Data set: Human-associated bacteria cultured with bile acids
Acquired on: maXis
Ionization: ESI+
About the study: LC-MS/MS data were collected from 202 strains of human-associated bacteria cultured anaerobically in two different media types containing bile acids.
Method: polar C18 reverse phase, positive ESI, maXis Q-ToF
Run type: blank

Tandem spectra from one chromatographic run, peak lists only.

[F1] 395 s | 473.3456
>50%: m/z 473.3489
4-15%: m/z 162.9885 200.9493 231.1109 284.8163 331.1421 337.1543
<4%: m/z 149.0950 158.9598 184.8901 227.1988 228.2177 316.2965 467.0605 471.3305

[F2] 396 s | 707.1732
>50%: m/z 184.0738 707.1676
15-50%: m/z 85.1022 200.9517
4-15%: m/z 80.9469 86.0949 90.9754 104.1043 125.0037 128.9497 158.9667 181.0954 226.9478 242.9624 268.0107 336.9204 355.0654 404.2935 434.3519 546.9333 565.5694 637.2990

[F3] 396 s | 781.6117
>50%: m/z 184.0747 598.5555 722.5414
15-50%: m/z 86.0983 90.9774 146.9819 599.5232 599.5480 600.5648 723.5577 724.5386 781.6213
4-15%: m/z 220.9658 242.9384 274.9452 310.9260 341.2971 378.9231 575.0479 722.3824 724.4974 725.5229

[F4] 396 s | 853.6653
>50%: m/z 184.0754
15-50%: m/z 310.9305 446.8982 670.6066 722.5433 794.6032 795.5964
4-15%: m/z 85.9537 174.9544 289.2593 378.9117 514.9028 582.8182 650.9675 668.6022 671.6147 782.5538 792.5944 793.5894 796.5972 850.6550 851.5892

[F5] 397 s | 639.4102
>50%: m/z 639.4111
15-50%: m/z 185.8957 200.9579
4-15%: m/z 101.0608 264.2634 281.1522 292.8609 299.1085 345.2348 397.2482 406.7401 436.9866 500.9825 503.1581 505.3166 507.6758 570.8533 582.5673 600.4816 636.4392 636.9005 637.4595

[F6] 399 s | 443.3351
>50%: m/z 443.3373
4-15%: m/z 122.0741 128.9519 137.0966 291.1353 309.1301 324.0891 337.1970 441.3201
<4%: m/z 184.8855

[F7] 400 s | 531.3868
>50%: m/z 531.3826
15-50%: m/z 90.9778
4-15%: m/z 120.9842 127.0388 158.9617 200.9498 229.2305 252.8765 260.9804 262.8669 271.2546 284.8479 297.2422 338.1525 350.8351 352.8516 393.2315 445.3212 472.3050
<4%: m/z 192.9227 302.8612 463.1807

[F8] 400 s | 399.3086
>50%: m/z 399.3100
<4%: m/z 84.0944 103.1038 171.1312 187.1147 208.8033 229.0548 262.0792 264.2734 267.0184 299.1808 397.2882

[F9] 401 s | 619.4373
>50%: m/z 540.0060 619.4349
15-50%: m/z 477.9862 558.0159
4-15%: m/z 77.9918 123.9965 173.1141 195.9782 226.9486 269.9363 290.9302 329.9602 332.9488 336.9478 352.0369 373.9614 393.9737 413.9705 415.9679 475.9934 478.9920 542.0083

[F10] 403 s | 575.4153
>50%: m/z 575.4103
4-15%: m/z 573.3750
<4%: m/z 91.9822 95.0849 103.0388 155.0213 163.0365 171.1186 200.9555 215.1332 252.8766 267.2490 282.2908 295.1079 302.2306 326.8311 346.7890 352.8043 378.8282 438.9832 522.0791 541.8154

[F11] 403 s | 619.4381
>50%: m/z 477.9875 540.0062 619.4379
15-50%: m/z 351.9544 393.9650 413.9699 415.9738 456.0005 457.9825 475.9912 541.0096 558.0270
4-15%: m/z 186.9616 213.7669 287.9582 289.9480 308.9343 310.9323 331.9565 349.9640 373.9655 478.9863

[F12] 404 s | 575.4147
>50%: m/z 575.4108
4-15%: m/z 182.1083 200.9476 226.9495 300.8016 301.2209 312.9875 329.2242 343.2178 347.7823 371.1700 404.7476 437.1975 470.7431 526.3839 531.2045 573.4024 573.5261 573.7238
<4%: m/z 201.8383 325.9408 541.8413

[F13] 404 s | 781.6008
>50%: m/z 146.9823 184.0742 598.5543
15-50%: m/z 599.5000 599.5552 722.5462 723.5520
4-15%: m/z 86.0984 97.1013 200.9547 310.9291 366.1397 378.9194 404.9233 578.6018 598.4929 600.5159 600.5515 642.5763 721.4896 724.4932 725.5534

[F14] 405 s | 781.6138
>50%: m/z 184.0726 598.5534 722.5376
15-50%: m/z 86.0990 146.9822 158.9637 174.9531 310.9309 378.9142 577.5228 599.5552 600.5637 723.5411
4-15%: m/z 98.9812 164.9944 200.9501 598.7457 599.6116 600.5129 724.5154 724.5779 778.6616

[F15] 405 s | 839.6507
>50%: m/z 184.0750 226.9527 656.5895 657.5986 780.5868
15-50%: m/z 90.9790 146.9842 158.9646 362.9260 654.6161 778.6172 779.6161 781.5888 782.6251 839.6536
4-15%: m/z 378.9335 430.9059 653.6050 655.6118 658.5990 780.6495 837.6795

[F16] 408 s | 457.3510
>50%: m/z 457.3468
15-50%: m/z 184.8887
4-15%: m/z 90.9784 106.9656 140.9574 151.0956 201.2043 207.1013 252.8774 253.3056 374.1547 418.3561 455.3023 455.3296
<4%: m/z 264.9274

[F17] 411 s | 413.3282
>50%: m/z 413.3246
15-50%: m/z 90.9761
4-15%: m/z 81.0731 107.0891 109.1021 119.0851 140.0680 142.9577 170.1197 171.9733 179.1077 184.8860 189.0923 209.9696 247.1171 305.1716 311.2901 343.1828 343.2187 346.2412 353.2240

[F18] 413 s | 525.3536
>50%: m/z 525.3481
15-50%: m/z 252.8767 283.2657 522.5828 523.6008
4-15%: m/z 83.0505 161.0157 176.1160 179.0667 183.1075 184.8869 185.8925 201.1203 223.1699 236.0926 253.8739 268.1185 296.1423 320.8630 379.2189 389.1465 516.3151

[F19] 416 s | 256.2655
>50%: m/z 256.2685
15-50%: m/z 215.1331
4-15%: m/z 95.0848 102.0896 130.1213 134.0985 144.1334 157.0876 159.1592 166.0960 176.1201 185.8936 186.1861 214.2146 254.2522

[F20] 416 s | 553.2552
>50%: m/z 550.6312 553.2579
15-50%: m/z 551.6262
4-15%: m/z 85.0643 90.9794 102.0773 118.9729 128.9529 154.9859 158.9600 177.1094 188.0737 197.0802 220.0446 225.0410 226.9531 234.9154 284.8159 326.9536 421.2000 485.1018 513.9958

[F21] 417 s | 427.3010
>50%: m/z 90.9789 158.9642 427.3044
15-50%: m/z 226.9579 425.2896
4-15%: m/z 81.0710 83.0606 149.0269 149.0475 200.0805 257.2269 271.1790 278.1158 283.1769 295.0893 301.1337 315.1125 316.1267 342.8449 352.2832 360.3263 389.2080

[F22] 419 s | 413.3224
>50%: m/z 413.3240
4-15%: m/z 80.9496 119.0829 228.8413 237.1079 305.8313 345.2426 359.2340 372.1673
<4%: m/z 194.1123 202.9900 371.1775 411.3050

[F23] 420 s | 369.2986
>50%: m/z 369.3023
15-50%: m/z 184.0721 184.8857
4-15%: m/z 85.0917 123.0432 135.1182 139.0742 185.8964 186.9153 192.9845 258.8351 276.1962 316.0883 324.3274 325.2487 326.3383 367.2030

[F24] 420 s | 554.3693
>50%: m/z 551.6311 554.3685
15-50%: m/z 216.9250 352.8030
4-15%: m/z 128.9535 135.0812 191.1063 200.9504 226.9494 276.1207 284.8099 284.9622 293.1585 301.8595 315.1732 326.1748 336.9338 355.0757 371.2642 485.1190 518.4900 552.6297

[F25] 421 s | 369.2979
>50%: m/z 184.8907 369.2971
4-15%: m/z 123.0382 136.0864 169.0910 182.8905 184.0724 198.9575 203.1199 223.0951 226.9460 232.9765 237.1065 264.2795 284.8408 300.1529 311.1484 341.2279
